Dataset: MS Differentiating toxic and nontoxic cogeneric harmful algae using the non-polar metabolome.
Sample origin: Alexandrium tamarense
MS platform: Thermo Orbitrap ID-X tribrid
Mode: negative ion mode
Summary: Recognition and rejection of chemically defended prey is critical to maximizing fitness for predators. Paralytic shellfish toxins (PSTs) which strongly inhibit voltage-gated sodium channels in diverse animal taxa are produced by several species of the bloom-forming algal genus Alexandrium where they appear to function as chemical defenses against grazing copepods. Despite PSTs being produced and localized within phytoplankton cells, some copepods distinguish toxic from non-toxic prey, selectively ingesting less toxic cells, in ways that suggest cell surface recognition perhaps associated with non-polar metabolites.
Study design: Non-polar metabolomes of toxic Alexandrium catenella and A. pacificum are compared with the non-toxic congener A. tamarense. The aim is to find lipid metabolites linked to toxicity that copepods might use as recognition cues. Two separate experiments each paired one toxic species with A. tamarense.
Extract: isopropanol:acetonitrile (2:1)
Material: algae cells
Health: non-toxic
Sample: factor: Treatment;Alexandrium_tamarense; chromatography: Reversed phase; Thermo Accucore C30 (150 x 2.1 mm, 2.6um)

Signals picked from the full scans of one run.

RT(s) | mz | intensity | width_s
318 | 1042.512 | 1.2e5 | 6
318 | 1934.058 | 1.1e5 | 4
318 | 951.514 | 9.8e4 | 6
318 | 946.193 | 9.7e4 | 6
319 | 173.435 | 2.7e5 | 6
319 | 1027.494 | 1.8e5 | 5
319 | 1699.093 | 1.8e5 | 3
319 | 1930.049 | 1.5e5 | 4
319 | 997.519 | 1.4e5 | 6
319 | 1847.030 | 9.1e4 | 4
319 | 1053.455 | 1.6e5 | 4
319 | 1850.845 | 1.1e5 | 4
319 | 937.557 | 8.2e4 | 6
320 | 1838.068 | 4.1e5 | 6
320 | 1008.535 | 2.6e5 | 6
320 | 200.859 | 1.4e5 | 6
320 | 998.522 | 1.4e5 | 7
320 | 961.963 | 1.4e5 | 6
320 | 1041.510 | 1.3e5 | 6
320 | 1870.071 | 1.1e5 | 6
320 | 962.979 | 1.1e5 | 6
320 | 1070.509 | 5.1e5 | 6
320 | 952.517 | 1.5e5 | 5
320 | 945.203 | 1.5e5 | 7
320 | 1933.052 | 1.3e5 | 5
320 | 1085.529 | 1.2e5 | 6
320 | 1036.529 | 9.6e4 | 6
321 | 1793.097 | 1.1e5 | 2
321 | 1403.847 | 1.1e5 | 4
321 | 1303.816 | 1.0e5 | 4
322 | 1090.507 | 1.1e5 | 8
322 | 884.564 | 4.3e5 | 4
322 | 1517.060 | 1.4e5 | 3
322 | 570.510 | 8.8e4 | 4
323 | 598.497 | 1.4e5 | 3
323 | 775.558 | 9.3e4 | 6
324 | 685.505 | 3.5e5 | 3
324 | 900.658 | 3.4e5 | 6
324 | 1015.566 | 2.4e5 | 3
324 | 173.436 | 2.1e5 | 7
324 | 1741.103 | 2.0e5 | 4
324 | 1833.048 | 1.5e5 | 3
324 | 923.507 | 1.3e5 | 2
324 | 993.508 | 1.2e5 | 4
324 | 740.514 | 8.4e4 | 2
324 | 675.476 | 4.8e5 | 5
324 | 728.515 | 4.3e5 | 7
324 | 159.975 | 2.2e5 | 11
324 | 626.536 | 2.0e5 | 4
324 | 796.503 | 1.7e5 | 4
324 | 929.493 | 1.7e5 | 3
324 | 1354.006 | 1.4e5 | 4
324 | 800.626 | 1.3e5 | 8
324 | 775.513 | 1.2e5 | 5
324 | 1608.035 | 1.1e5 | 5
324 | 866.488 | 9.5e4 | 4
324 | 1877.071 | 9.5e4 | 3
324 | 844.492 | 9.3e4 | 7
324 | 1913.076 | 8.6e4 | 5
325 | 923.516 | 1.2e5 | 6
325 | 719.483 | 1.5e5 | 5
325 | 1081.506 | 9.7e4 | 5
326 | 986.513 | 4.1e5 | 4
326 | 791.545 | 2.8e5 | 5
326 | 1848.045 | 2.8e5 | 4
326 | 1869.054 | 2.4e5 | 4
326 | 702.495 | 1.9e5 | 6
326 | 915.552 | 1.9e5 | 4
326 | 170.833 | 1.2e5 | 8
326 | 746.502 | 1.2e5 | 7
326 | 168.836 | 8.8e4 | 8
326 | 156.981 | 8.6e4 | 14
326 | 843.489 | 1.9e5 | 7
326 | 957.561 | 1.6e5 | 6
326 | 924.521 | 1.3e5 | 6
326 | 924.508 | 1.2e5 | 6
326 | 895.505 | 7.9e4 | 7
326 | 1066.540 | 7.8e4 | 6
327 | 985.545 | 5.0e5 | 7
327 | 869.561 | 3.5e5 | 4
327 | 1908.065 | 3.4e5 | 5
327 | 1892.072 | 3.3e5 | 4
327 | 1839.065 | 3.0e5 | 3
327 | 1000.537 | 1.6e5 | 6
327 | 1838.062 | 1.5e5 | 2
327 | 864.483 | 1.2e5 | 6
327 | 1916.032 | 8.6e4 | 5
327 | 739.425 | 8.5e4 | 6
327 | 583.002 | 7.8e4 | 4
327 | 1636.047 | 3.5e5 | 4
327 | 691.599 | 2.3e5 | 4
327 | 1097.517 | 1.1e5 | 8
327 | 1013.514 | 1.0e5 | 6
327 | 793.542 | 8.7e4 | 5
327 | 1359.871 | 8.2e4 | 3
328 | 701.492 | 1.6e5 | 4
328 | 792.548 | 1.2e5 | 7
328 | 1051.527 | 1.2e5 | 9
328 | 1305.901 | 1.2e5 | 4
328 | 1041.582 | 1.1e5 | 7
328 | 1236.898 | 9.4e4 | 3
328 | 957.517 | 9.2e4 | 4
328 | 318.982 | 8.2e4 | 20
328 | 999.534 | 1.8e5 | 6
328 | 1060.497 | 1.7e5 | 5
328 | 579.027 | 8.0e4 | 14
329 | 467.284 | 3.8e5 | 6
329 | 825.498 | 2.9e5 | 6
329 | 1290.908 | 2.1e5 | 3
329 | 903.619 | 2.0e5 | 5
329 | 955.536 | 1.6e5 | 3
329 | 1289.905 | 1.6e5 | 4
329 | 1876.040 | 1.1e5 | 4
330 | 1762.095 | 2.0e5 | 3
330 | 754.531 | 2.0e5 | 4
330 | 1081.522 | 8.2e4 | 6
330 | 218.989 | 8.0e4 | 10
330 | 837.568 | 4.8e5 | 4
330 | 1059.493 | 2.3e5 | 9
330 | 1019.501 | 1.7e5 | 5
330 | 1273.874 | 1.4e5 | 3
330 | 981.522 | 1.2e5 | 6
330 | 1127.480 | 9.3e4 | 6
330 | 180.989 | 8.5e4 | 20
331 | 881.575 | 4.8e5 | 4
331 | 827.539 | 4.0e5 | 4
331 | 823.515 | 2.3e5 | 4
331 | 293.176 | 2.2e5 | 11
331 | 954.515 | 1.2e5 | 3
331 | 949.563 | 1.1e5 | 4
331 | 854.558 | 1.0e5 | 4
331 | 951.545 | 4.3e5 | 6
331 | 880.578 | 1.3e5 | 4
331 | 276.992 | 1.2e5 | 17
331 | 417.017 | 1.0e5 | 16
331 | 415.021 | 8.6e4 | 16
331 | 353.004 | 8.1e4 | 19
332 | 373.010 | 1.7e5 | 17
332 | 294.950 | 1.0e5 | 6
332 | 337.029 | 8.8e4 | 17
333 | 291.008 | 1.5e5 | 18
333 | 969.547 | 2.8e5 | 6
333 | 192.989 | 1.3e5 | 18
333 | 341.145 | 9.8e4 | 8
333 | 401.005 | 9.5e4 | 4
333 | 465.018 | 8.6e4 | 20
333 | 368.999 | 8.2e4 | 25
333 | 483.045 | 8.2e4 | 15
334 | 884.564 | 1.8e5 | 4
334 | 212.911 | 1.3e5 | 6
334 | 241.011 | 9.8e4 | 16
335 | 1035.532 | 1.9e5 | 4
335 | 731.594 | 5.1e5 | 5
335 | 299.099 | 3.1e5 | 11
335 | 696.471 | 1.8e5 | 3
335 | 677.478 | 1.0e5 | 4
335 | 351.008 | 1.0e5 | 11
335 | 419.032 | 9.0e4 | 18
335 | 242.987 | 8.5e4 | 18
335 | 483.009 | 8.2e4 | 21
336 | 628.484 | 4.8e5 | 4
336 | 789.565 | 1.9e5 | 4
336 | 248.961 | 1.9e5 | 7
336 | 355.019 | 1.5e5 | 18
336 | 387.026 | 1.1e5 | 17
336 | 397.889 | 9.6e4 | 7
336 | 451.039 | 9.2e4 | 19
336 | 435.007 | 9.1e4 | 17
336 | 759.488 | 8.9e4 | 3
336 | 691.500 | 4.2e5 | 4
336 | 1153.942 | 3.2e5 | 3
336 | 1018.513 | 1.8e5 | 4
336 | 645.495 | 1.3e5 | 4
336 | 501.036 | 1.0e5 | 21
336 | 519.027 | 1.0e5 | 17
336 | 467.014 | 8.4e4 | 20
336 | 369.035 | 8.1e4 | 13
336 | 1156.652 | 8.1e4 | 8
336 | 651.026 | 8.0e4 | 17
336 | 497.025 | 8.0e4 | 17
337 | 1089.668 | 2.1e5 | 8
337 | 745.610 | 1.7e5 | 3
337 | 787.594 | 8.1e4 | 4
337 | 1010.648 | 1.2e5 | 7
338 | 437.023 | 1.4e5 | 16
338 | 610.541 | 9.3e4 | 6
338 | 403.001 | 8.4e4 | 7
338 | 551.033 | 7.9e4 | 6
338 | 944.658 | 9.9e4 | 7
339 | 1928.367 | 1.4e5 | 5
340 | 942.661 | 3.1e5 | 7
340 | 1121.695 | 1.1e5 | 5
340 | 1006.003 | 2.2e5 | 4
341 | 682.563 | 4.1e5 | 6
341 | 654.500 | 2.1e5 | 4
341 | 273.017 | 8.3e4 | 23
341 | 943.664 | 1.9e5 | 7
341 | 993.560 | 8.8e4 | 3
342 | 830.592 | 3.6e5 | 4
342 | 1088.664 | 2.9e5 | 8
342 | 1332.734 | 1.0e5 | 4
342 | 985.475 | 9.9e4 | 2
342 | 639.477 | 4.8e5 | 3
342 | 1247.310 | 4.5e5 | 3
342 | 515.472 | 3.7e5 | 3
342 | 1464.042 | 2.9e5 | 5
342 | 542.492 | 1.5e5 | 3
342 | 590.408 | 1.4e5 | 4
342 | 547.399 | 1.3e5 | 3
342 | 595.541 | 1.2e5 | 3
342 | 248.961 | 1.0e5 | 3
342 | 751.584 | 8.7e4 | 3
342 | 583.038 | 8.6e4 | 18
342 | 750.550 | 8.4e4 | 5
342 | 447.027 | 7.9e4 | 17
342 | 521.399 | 7.9e4 | 4
343 | 565.405 | 3.7e5 | 3
343 | 845.588 | 3.0e5 | 3
343 | 591.404 | 2.8e5 | 4
343 | 767.571 | 2.1e5 | 3
343 | 564.408 | 2.0e5 | 3
343 | 723.484 | 1.6e5 | 4
343 | 891.578 | 3.6e5 | 2
344 | 1891.230 | 1.1e5 | 4
344 | 851.514 | 9.1e4 | 3
344 | 961.496 | 8.8e4 | 4
345 | 848.348 | 3.5e5 | 3
345 | 1080.557 | 1.5e5 | 8
345 | 1066.542 | 1.2e5 | 8
345 | 696.539 | 9.5e4 | 7
345 | 1000.529 | 3.7e5 | 6
345 | 1832.052 | 1.6e5 | 6
345 | 1038.546 | 1.4e5 | 3
345 | 1900.090 | 9.7e4 | 6
345 | 499.020 | 9.3e4 | 18
346 | 1101.523 | 3.0e5 | 7
346 | 1095.523 | 2.9e5 | 6
346 | 200.859 | 2.0e5 | 8
346 | 1133.531 | 1.7e5 | 7
346 | 1083.465 | 1.4e5 | 4
346 | 1179.552 | 1.3e5 | 7
346 | 742.530 | 1.3e5 | 7
346 | 974.818 | 1.2e5 | 5
346 | 992.376 | 1.2e5 | 4
346 | 1718.147 | 1.2e5 | 6
346 | 1114.502 | 1.2e5 | 6
346 | 1193.569 | 9.2e4 | 6
346 | 383.014 | 9.0e4 | 5
346 | 993.391 | 8.9e4 | 3
346 | 975.808 | 8.8e4 | 3
346 | 315.007 | 8.0e4 | 21
346 | 1896.083 | 2.1e5 | 4
346 | 1071.520 | 1.4e5 | 5
346 | 1113.498 | 9.5e4 | 7
346 | 691.501 | 8.6e4 | 3
347 | 628.552 | 4.3e5 | 5
347 | 173.435 | 2.8e5 | 6
347 | 1027.529 | 1.2e5 | 5
347 | 1672.914 | 1.0e5 | 4
347 | 1238.643 | 8.1e4 | 6
347 | 1085.469 | 7.9e4 | 6
347 | 1990.071 | 1.5e5 | 7
347 | 1131.472 | 9.7e4 | 6
347 | 1147.546 | 9.5e4 | 6
348 | 1057.504 | 1.8e5 | 6
348 | 970.528 | 1.7e5 | 11
348 | 1041.499 | 1.6e5 | 6
348 | 1566.967 | 1.2e5 | 6
348 | 1909.066 | 1.1e5 | 4
348 | 1197.543 | 1.0e5 | 7
348 | 778.560 | 8.5e4 | 7
348 | 1211.559 | 8.5e4 | 3
348 | 1549.084 | 5.2e5 | 4
348 | 1119.515 | 3.9e5 | 10
348 | 173.436 | 2.3e5 | 8
348 | 825.604 | 1.8e5 | 9
348 | 1231.718 | 1.8e5 | 7
348 | 1198.547 | 1.4e5 | 2
348 | 1028.533 | 1.3e5 | 6
348 | 1180.556 | 1.1e5 | 5
348 | 1568.099 | 1.1e5 | 5
348 | 1084.468 | 1.0e5 | 6
348 | 258.901 | 9.2e4 | 3
349 | 1115.540 | 1.7e5 | 3
349 | 1187.502 | 1.2e5 | 11
349 | 1148.549 | 8.5e4 | 7
349 | 1165.537 | 8.1e4 | 7
350 | 988.710 | 1.3e5 | 5
350 | 1083.534 | 1.1e5 | 8
350 | 1237.641 | 9.2e4 | 6
350 | 722.524 | 8.9e4 | 4
351 | 600.512 | 3.4e5 | 5
351 | 795.489 | 1.0e5 | 3
351 | 748.503 | 1.4e5 | 3
351 | 627.531 | 1.2e5 | 4
351 | 368.999 | 8.5e4 | 7
352 | 775.621 | 1.4e5 | 5
352 | 1958.074 | 9.7e4 | 5
353 | 248.961 | 2.1e5 | 6
353 | 1043.597 | 1.4e5 | 5
353 | 174.956 | 1.3e5 | 29
353 | 1258.005 | 9.3e4 | 4
353 | 264.991 | 8.9e4 | 10
353 | 680.515 | 1.9e5 | 5
353 | 156.981 | 1.6e5 | 9
353 | 1662.872 | 1.6e5 | 4
353 | 397.889 | 8.9e4 | 9
354 | 1012.574 | 2.2e5 | 6
354 | 1123.710 | 1.8e5 | 4
354 | 551.517 | 8.4e4 | 7
355 | 159.975 | 3.6e5 | 7
355 | 699.568 | 1.8e5 | 4
355 | 953.529 | 1.4e5 | 6
355 | 1002.535 | 8.3e4 | 4
356 | 969.525 | 1.9e5 | 12
356 | 883.523 | 3.6e5 | 5
356 | 672.870 | 1.8e5 | 4
356 | 1848.044 | 1.4e5 | 3
356 | 194.989 | 8.7e4 | 19
357 | 1368.731 | 4.0e5 | 5
357 | 1382.749 | 1.2e5 | 6
357 | 218.988 | 8.1e4 | 5
357 | 912.504 | 4.0e5 | 5
357 | 1433.855 | 8.3e4 | 4
358 | 1774.007 | 3.2e5 | 3
358 | 1097.697 | 1.2e5 | 4
358 | 899.474 | 1.9e5 | 4
359 | 1023.480 | 2.9e5 | 4
359 | 463.003 | 8.6e4 | 27
360 | 1252.777 | 1.0e5 | 6
360 | 1065.543 | 8.0e4 | 6
360 | 1145.731 | 2.6e5 | 5
360 | 226.995 | 1.1e5 | 29
361 | 809.609 | 9.7e4 | 5
362 | 212.911 | 1.5e5 | 26
362 | 358.994 | 1.5e5 | 24
362 | 230.986 | 8.6e4 | 31
363 | 1063.564 | 8.5e4 | 5
363 | 995.576 | 3.5e5 | 6
365 | 719.594 | 1.3e5 | 6
365 | 593.082 | 8.1e4 | 24
366 | 1147.713 | 5.1e5 | 5
366 | 437.023 | 1.4e5 | 28
366 | 241.011 | 1.3e5 | 30
366 | 955.544 | 9.5e4 | 4
366 | 483.009 | 8.5e4 | 23
366 | 305.023 | 8.4e4 | 22
366 | 433.048 | 7.9e4 | 25
367 | 192.989 | 1.6e5 | 49
367 | 791.616 | 8.7e4 | 3
367 | 531.027 | 8.3e4 | 13
367 | 170.987 | 8.1e4 | 27
367 | 794.554 | 1.1e5 | 5
367 | 452.923 | 1.0e5 | 7
367 | 641.552 | 9.9e4 | 6
367 | 713.554 | 8.6e4 | 6
368 | 638.553 | 4.0e5 | 6
368 | 752.531 | 3.5e5 | 7
368 | 706.541 | 1.7e5 | 6
368 | 681.512 | 1.3e5 | 6
368 | 860.735 | 1.2e5 | 4
368 | 748.532 | 1.0e5 | 3
368 | 369.035 | 9.7e4 | 24
368 | 316.948 | 8.9e4 | 10
368 | 751.535 | 8.7e4 | 6
368 | 384.935 | 8.6e4 | 6
368 | 709.574 | 8.5e4 | 5
368 | 745.561 | 8.5e4 | 5
368 | 655.496 | 7.9e4 | 5
368 | 566.551 | 3.0e5 | 5
368 | 762.548 | 2.7e5 | 6
368 | 712.483 | 1.6e5 | 6
368 | 1142.098 | 1.4e5 | 4
369 | 1170.089 | 3.1e5 | 5
369 | 776.564 | 1.6e5 | 5
369 | 730.541 | 1.5e5 | 6
369 | 637.557 | 1.2e5 | 6
369 | 826.561 | 1.1e5 | 7
369 | 247.000 | 1.0e5 | 20
369 | 702.454 | 7.9e4 | 7
370 | 744.557 | 2.0e5 | 7
370 | 753.534 | 1.3e5 | 8
370 | 729.543 | 1.2e5 | 5
370 | 808.570 | 1.1e5 | 5
370 | 667.563 | 1.1e5 | 6
370 | 707.544 | 9.3e4 | 5
370 | 1241.795 | 8.2e4 | 3
370 | 1366.980 | 8.0e4 | 34
370 | 336.993 | 7.7e4 | 23
370 | 712.551 | 1.9e5 | 6
370 | 1018.513 | 1.3e5 | 5
370 | 284.997 | 7.8e4 | 28
371 | 1579.131 | 2.9e5 | 4
371 | 1431.879 | 1.6e5 | 5
371 | 1331.847 | 1.3e5 | 5
371 | 886.580 | 8.3e4 | 4
371 | 547.022 | 8.2e4 | 60
371 | 827.565 | 2.3e5 | 6
371 | 1979.146 | 1.1e5 | 4
371 | 1045.699 | 1.1e5 | 4
